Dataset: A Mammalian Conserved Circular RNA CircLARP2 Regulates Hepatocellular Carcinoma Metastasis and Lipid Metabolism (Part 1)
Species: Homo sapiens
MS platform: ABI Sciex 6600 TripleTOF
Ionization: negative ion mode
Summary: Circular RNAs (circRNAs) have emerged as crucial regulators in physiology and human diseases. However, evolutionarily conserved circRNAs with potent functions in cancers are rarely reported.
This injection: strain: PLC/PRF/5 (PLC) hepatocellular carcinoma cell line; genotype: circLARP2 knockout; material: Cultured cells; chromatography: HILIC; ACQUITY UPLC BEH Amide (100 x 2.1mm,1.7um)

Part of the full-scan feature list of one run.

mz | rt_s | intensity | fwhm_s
1126.6322 | 536 | 1.4e5 | 5
804.4828 | 538 | 8.1e5 | 7
821.6059 | 538 | 5.5e5 | 7
1090.6528 | 538 | 2.2e5 | 7
1198.6320 | 538 | 2.0e5 | 6
618.4521 | 538 | 2.0e5 | 8
724.4954 | 538 | 1.8e5 | 7
915.6027 | 538 | 1.7e5 | 4
872.4688 | 538 | 1.6e5 | 8
1761.1693 | 538 | 1.4e5 | 4
491.3614 | 538 | 1.4e5 | 21
1272.6367 | 538 | 1.1e5 | 5
1179.7421 | 539 | 9.8e5 | 7
1152.6273 | 539 | 2.3e5 | 7
1191.7749 | 539 | 2.2e5 | 6
858.5700 | 539 | 2.0e5 | 8
866.4536 | 539 | 1.9e5 | 7
719.4490 | 539 | 1.5e5 | 6
1195.7363 | 539 | 1.4e5 | 6
699.4810 | 539 | 1.4e5 | 14
401.0791 | 539 | 1.3e5 | 20
1247.7287 | 539 | 1.3e5 | 5
820.5519 | 540 | 8.1e5 | 7
772.5164 | 540 | 7.0e5 | 12
720.5226 | 540 | 4.7e5 | 7
733.5059 | 540 | 2.4e5 | 7
293.1767 | 540 | 2.3e5 | 48
759.5398 | 540 | 2.1e5 | 12
1544.0921 | 540 | 1.2e5 | 20
566.4813 | 540 | 1.2e5 | 7
906.5509 | 540 | 1.0e5 | 9
735.5699 | 541 | 8.6e5 | 6
841.5247 | 541 | 8.6e5 | 16
796.5160 | 541 | 2.1e5 | 8
907.6222 | 541 | 1.5e5 | 6
456.4075 | 541 | 1.1e5 | 5
810.5311 | 542 | 9.1e5 | 10
684.5446 | 542 | 7.1e5 | 7
491.3435 | 542 | 4.9e5 | 6
680.4893 | 542 | 3.7e5 | 6
864.5801 | 542 | 3.5e5 | 8
675.5473 | 542 | 2.8e5 | 6
902.5936 | 542 | 1.9e5 | 9
875.5604 | 542 | 1.8e5 | 6
903.4942 | 542 | 1.7e5 | 15
1556.0952 | 542 | 1.4e5 | 14
433.2643 | 542 | 1.4e5 | 4
927.5254 | 543 | 1.1e6 | 5
830.4968 | 543 | 7.0e5 | 6
758.5373 | 543 | 5.4e5 | 13
822.5298 | 543 | 3.7e5 | 7
716.5713 | 543 | 3.0e5 | 5
784.5532 | 543 | 2.8e5 | 13
995.5128 | 543 | 2.5e5 | 4
606.3801 | 543 | 1.7e5 | 4
760.4948 | 543 | 1.6e5 | 5
889.5820 | 543 | 1.4e5 | 4
1135.7142 | 543 | 1.2e5 | 5
718.5065 | 543 | 1.1e5 | 11
977.5416 | 544 | 6.3e5 | 5
550.4862 | 544 | 5.7e5 | 9
986.5394 | 544 | 4.5e5 | 4
596.4915 | 544 | 4.2e5 | 9
1568.0721 | 544 | 3.3e5 | 4
780.5783 | 544 | 2.9e5 | 5
1581.0993 | 544 | 2.4e5 | 5
1579.1011 | 544 | 2.2e5 | 4
1594.1095 | 544 | 2.0e5 | 5
1665.0992 | 545 | 4.1e5 | 3
980.5203 | 545 | 3.1e5 | 5
840.5340 | 545 | 2.9e5 | 6
850.1132 | 545 | 2.9e5 | 5
1273.7674 | 545 | 2.6e5 | 7
1606.1119 | 545 | 1.6e5 | 5
934.5249 | 545 | 1.5e5 | 4
1656.1286 | 546 | 9.9e5 | 4
1621.1198 | 546 | 5.3e5 | 4
1691.1158 | 546 | 2.6e5 | 4
1612.1184 | 546 | 2.4e5 | 4
746.5370 | 546 | 1.7e5 | 6
1562.1045 | 547 | 4.1e5 | 6
794.5597 | 547 | 3.9e5 | 7
877.5286 | 548 | 7.0e5 | 12
1511.1202 | 548 | 4.7e5 | 4
1465.0829 | 548 | 3.4e5 | 7
1518.1264 | 549 | 1.3e6 | 8
1588.1209 | 549 | 1.2e6 | 7
694.4846 | 549 | 8.4e5 | 8
1503.1209 | 549 | 5.3e5 | 5
674.5142 | 549 | 3.7e5 | 11
1477.1061 | 549 | 3.6e5 | 5
747.2048 | 550 | 1.2e6 | 10
737.5396 | 550 | 8.1e5 | 11
645.4729 | 550 | 3.3e5 | 6
912.5698 | 551 | 1.3e6 | 13
688.4947 | 551 | 1.2e6 | 8
724.4947 | 551 | 8.1e5 | 6
1466.0865 | 551 | 3.2e5 | 10
772.5892 | 552 | 4.0e5 | 6
764.5579 | 552 | 3.8e5 | 10
770.5156 | 553 | 1.2e6 | 8
674.4790 | 553 | 7.7e5 | 15
668.4677 | 553 | 6.3e5 | 5
822.5714 | 553 | 5.7e5 | 8
644.4687 | 553 | 5.1e5 | 7
750.9145 | 553 | 4.1e5 | 7
1531.1457 | 553 | 3.7e5 | 4
699.4821 | 553 | 2.4e5 | 7
817.5604 | 554 | 1.2e6 | 10
812.5269 | 554 | 1.0e6 | 4
897.5533 | 554 | 6.5e5 | 4
784.5157 | 554 | 5.9e5 | 6
659.4676 | 554 | 5.6e5 | 9
750.1641 | 554 | 4.4e5 | 7
1471.1171 | 554 | 4.1e5 | 4
217.8550 | 554 | 3.2e5 | 7
1612.1465 | 555 | 1.2e6 | 4
1537.1001 | 555 | 1.0e6 | 6
761.5351 | 555 | 9.0e5 | 6
1582.1099 | 555 | 7.2e5 | 5
670.4849 | 555 | 6.3e5 | 6
301.9303 | 555 | 6.2e5 | 6
765.5775 | 555 | 6.1e5 | 7
937.5850 | 555 | 5.2e5 | 4
1521.0879 | 555 | 4.4e5 | 5
691.4598 | 555 | 2.3e5 | 6
974.6059 | 556 | 9.3e5 | 5
1540.0661 | 556 | 6.5e5 | 5
231.9319 | 556 | 5.9e5 | 6
944.5670 | 556 | 5.4e5 | 8
811.5391 | 556 | 3.4e5 | 6
293.1769 | 556 | 2.8e5 | 5
820.5737 | 557 | 1.3e6 | 7
856.5131 | 557 | 6.8e5 | 8
929.5392 | 558 | 3.6e5 | 6
1566.0785 | 558 | 9.3e5 | 7
848.5859 | 558 | 4.9e5 | 4
746.5362 | 558 | 3.7e5 | 7
734.5374 | 559 | 6.0e5 | 7
784.5528 | 559 | 3.9e5 | 8
760.5572 | 560 | 1.3e6 | 10
722.5365 | 560 | 1.2e6 | 6
714.5568 | 560 | 9.5e5 | 7
953.5393 | 560 | 7.6e5 | 8
906.5071 | 560 | 4.8e5 | 17
1543.1186 | 560 | 3.8e5 | 7
713.5636 | 561 | 1.3e6 | 8
777.9504 | 561 | 8.7e5 | 10
1505.1311 | 561 | 7.5e5 | 8
717.4736 | 561 | 7.1e5 | 10
1772.1116 | 561 | 6.0e5 | 6
1576.0817 | 561 | 5.8e5 | 8
777.9309 | 562 | 4.8e5 | 8
886.0648 | 562 | 4.5e5 | 7
864.5604 | 563 | 1.2e6 | 9
761.5591 | 563 | 4.6e5 | 10
253.2176 | 565 | 2.7e5 | 7
1643.1196 | 566 | 1.3e6 | 6
1494.0615 | 567 | 1.3e6 | 7
1070.6875 | 567 | 7.8e5 | 6
1493.0670 | 567 | 6.3e5 | 10
508.4748 | 567 | 4.4e5 | 5
894.5504 | 567 | 4.1e5 | 6
659.5152 | 568 | 7.3e5 | 6
1602.0993 | 568 | 3.1e5 | 8
673.4835 | 569 | 8.0e5 | 10
758.5130 | 569 | 4.8e5 | 7
749.5581 | 569 | 3.9e5 | 5
743.4881 | 569 | 3.6e5 | 12
1610.1422 | 570 | 1.2e6 | 9
1518.0791 | 570 | 1.2e6 | 6
712.4949 | 570 | 7.8e5 | 8
803.1492 | 570 | 4.8e5 | 12
872.5584 | 570 | 2.7e5 | 4
1478.0627 | 571 | 9.3e5 | 7
1452.0465 | 571 | 7.0e5 | 7
1492.0649 | 571 | 6.5e5 | 11
726.5104 | 571 | 5.4e5 | 11
856.5149 | 572 | 6.1e5 | 6
1597.1165 | 572 | 2.3e5 | 5
1646.1368 | 573 | 3.3e5 | 24
920.5675 | 573 | 4.1e5 | 7
1505.0840 | 573 | 3.6e5 | 8
798.5692 | 573 | 3.1e5 | 7
758.5371 | 574 | 5.5e5 | 6
890.5788 | 574 | 5.0e5 | 8
365.3434 | 574 | 3.3e5 | 7
932.5222 | 574 | 2.8e5 | 11
699.5008 | 574 | 2.8e5 | 12
1579.0985 | 574 | 2.5e5 | 4
1496.0890 | 575 | 3.6e5 | 5
839.5561 | 575 | 3.1e5 | 9
761.5810 | 576 | 8.5e5 | 8
902.5551 | 576 | 4.5e5 | 7
824.5841 | 576 | 4.2e5 | 11
1483.1395 | 576 | 4.0e5 | 7
881.6029 | 576 | 3.5e5 | 8
1629.1203 | 576 | 1.8e5 | 9
819.5785 | 576 | 1.7e5 | 6
534.4908 | 577 | 9.9e5 | 5
